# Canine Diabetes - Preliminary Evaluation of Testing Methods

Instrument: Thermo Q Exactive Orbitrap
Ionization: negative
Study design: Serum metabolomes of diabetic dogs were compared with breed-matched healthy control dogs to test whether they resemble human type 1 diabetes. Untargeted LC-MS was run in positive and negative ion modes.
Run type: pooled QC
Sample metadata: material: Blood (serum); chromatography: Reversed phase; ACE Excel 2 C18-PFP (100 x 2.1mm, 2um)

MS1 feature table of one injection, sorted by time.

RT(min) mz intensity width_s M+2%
0.05 135.0426 5.4e5 1 -
0.05 120.0317 3.9e5 1 -
0.05 126.0312 2.1e5 1 -
0.05 199.0355 6.1e5 1 -
0.05 84.9902 3.3e5 1 -
0.05 123.9021 2.7e5 2 -
0.05 119.0363 2.5e5 1 -
0.05 93.0203 2.0e5 1 -
0.05 125.8998 2.0e5 1 -
0.06 115.9207 2.4e5 1 -
0.06 149.9945 2.1e5 1 -
0.06 162.9824 1.9e5 1 -
0.06 173.9261 7.6e5 1 -
0.06 802.5604 7.5e5 1 29
0.06 854.5918 6.4e5 1 25
0.06 129.9364 5.4e5 1 -
0.06 114.9339 5.0e5 1 -
0.06 100.9334 4.7e5 1 -
0.06 215.8682 4.3e5 1 -
0.06 830.5932 4.0e5 1 -
0.06 257.8190 3.4e5 1 -
0.06 216.8536 3.2e5 1 -
0.06 828.5745 3.0e5 1 -
0.06 217.8655 2.7e5 1 -
0.06 118.9270 2.7e5 1 -
0.06 255.8221 2.4e5 1 -
0.06 110.0359 2.2e5 1 -
0.06 165.0413 2.0e5 1 -
0.06 826.5625 1.5e5 1 -
0.06 138.8907 1.2e5 1 -
0.06 99.9254 1.1e5 1 -
0.06 189.8701 1.1e5 1 -
0.06 130.8773 9.9e4 1 -
0.06 259.8159 9.5e4 1 -
0.06 186.0785 9.2e4 1 -
0.06 126.8811 7.0e5 1 -
0.06 146.9235 6.1e5 1 -
0.06 136.9098 5.8e5 1 -
0.06 109.0407 5.3e5 1 -
0.06 128.8779 4.1e5 1 -
